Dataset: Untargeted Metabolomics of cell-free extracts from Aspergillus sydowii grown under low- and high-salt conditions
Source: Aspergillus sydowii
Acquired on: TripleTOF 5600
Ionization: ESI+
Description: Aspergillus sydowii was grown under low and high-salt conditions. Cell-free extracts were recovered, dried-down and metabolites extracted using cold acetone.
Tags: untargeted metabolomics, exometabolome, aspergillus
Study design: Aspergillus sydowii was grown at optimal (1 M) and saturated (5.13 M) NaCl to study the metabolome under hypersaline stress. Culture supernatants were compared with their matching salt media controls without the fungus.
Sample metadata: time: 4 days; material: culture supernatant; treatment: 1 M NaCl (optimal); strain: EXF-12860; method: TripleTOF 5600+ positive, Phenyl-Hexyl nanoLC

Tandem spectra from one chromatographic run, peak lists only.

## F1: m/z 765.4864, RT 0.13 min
         Ion m/z    Intensity [%]
         365.092           100.00
          80.946            29.30
         432.677            22.18
         256.812            21.81
         258.808            19.41
         254.817            19.26
         527.139            14.50
         372.730            13.00
         314.762            11.95
         430.689            11.65
         702.486            11.53
         608.553            11.42
         726.463            10.97
         374.720            10.86

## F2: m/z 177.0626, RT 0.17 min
         Ion m/z    Intensity [%]
          89.057           100.00
          61.028            25.66
         130.997            15.95
          84.957            12.11

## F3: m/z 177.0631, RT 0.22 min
         Ion m/z    Intensity [%]
          89.058           100.00
          61.028            24.73
         130.997            16.03
          84.958            12.09

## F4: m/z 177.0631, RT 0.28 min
         Ion m/z    Intensity [%]
          89.058           100.00
          61.029            24.04
         130.997            13.10
          84.958            10.35

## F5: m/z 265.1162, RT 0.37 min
         Ion m/z    Intensity [%]
         177.057           100.00
         173.006            55.32
          80.946            12.35
         206.885             8.73
         207.067             6.99
         196.857             4.88
         177.000             3.74
          84.958             3.50
         191.017             3.03
         158.990             3.01
         207.019             2.09

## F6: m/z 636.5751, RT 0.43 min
         Ion m/z    Intensity [%]
         365.105           100.00
         308.762            98.68
         366.719            86.67
         306.765            85.64
         304.828            68.36
         481.038            68.26
         256.820            43.16
         362.783            40.38
          80.949            37.45
         414.734            35.40
         364.776            34.67
         364.721            32.47
         356.765            31.40
         316.794            29.25

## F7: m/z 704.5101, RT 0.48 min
         Ion m/z    Intensity [%]
         365.107           100.00
         470.683            99.71
         472.685            98.63
         412.734            85.99
         527.160            80.57
         530.643            64.79
         414.723            59.33
         354.769            49.41
         528.625            40.33
         588.604            31.30
         468.673            28.88
         356.768            27.66
         256.820            27.64
          80.949            25.95

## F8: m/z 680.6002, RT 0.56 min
         Ion m/z    Intensity [%]
         470.688           100.00
         365.104            95.95
         412.730            67.87
         468.663            44.56
         528.646            44.29
         354.767            38.77
         527.157            35.91
         466.668            35.57
         526.624            35.50
         254.824            35.21
         302.828            34.08
         256.820            29.54
         318.790            27.64
         258.823            24.10

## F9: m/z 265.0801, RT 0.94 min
         Ion m/z    Intensity [%]
         177.063           100.00
         265.080            58.64
         173.011            17.25
         149.030             7.66
         207.074             5.47
          80.948             3.19
         207.025             2.34

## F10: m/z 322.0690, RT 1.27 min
         Ion m/z    Intensity [%]
         234.018           100.00
         188.985            73.97
         188.013            32.76
         158.973            23.95
         160.988            15.16
         175.975            10.23
         218.992             7.93
         192.008             7.56
         190.030             7.13
         206.996             7.04
         160.951             5.49
         275.928             5.31
         275.989             5.31
         305.166             5.26

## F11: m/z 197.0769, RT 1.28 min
         Ion m/z    Intensity [%]
          98.984           100.00
         151.032            69.58
         179.076            69.58
         123.003            46.45
         105.032            45.28
         119.051            34.04
         136.927            31.77
         179.159            23.97
         150.930            21.29
         169.095            20.28
         109.027            18.10
         155.083            17.27
         150.978            17.04
         121.102            15.26

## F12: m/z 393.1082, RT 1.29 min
         Ion m/z    Intensity [%]
         239.033           100.00
         239.160            19.83
         374.994             9.36
         257.042             9.17
         346.998             9.00
         193.028             7.62
         375.145             4.86
         328.994             4.55
         375.016             4.41
         187.120             3.81
         374.975             3.42
         375.082             3.42
         274.978             3.24
         220.921             3.18
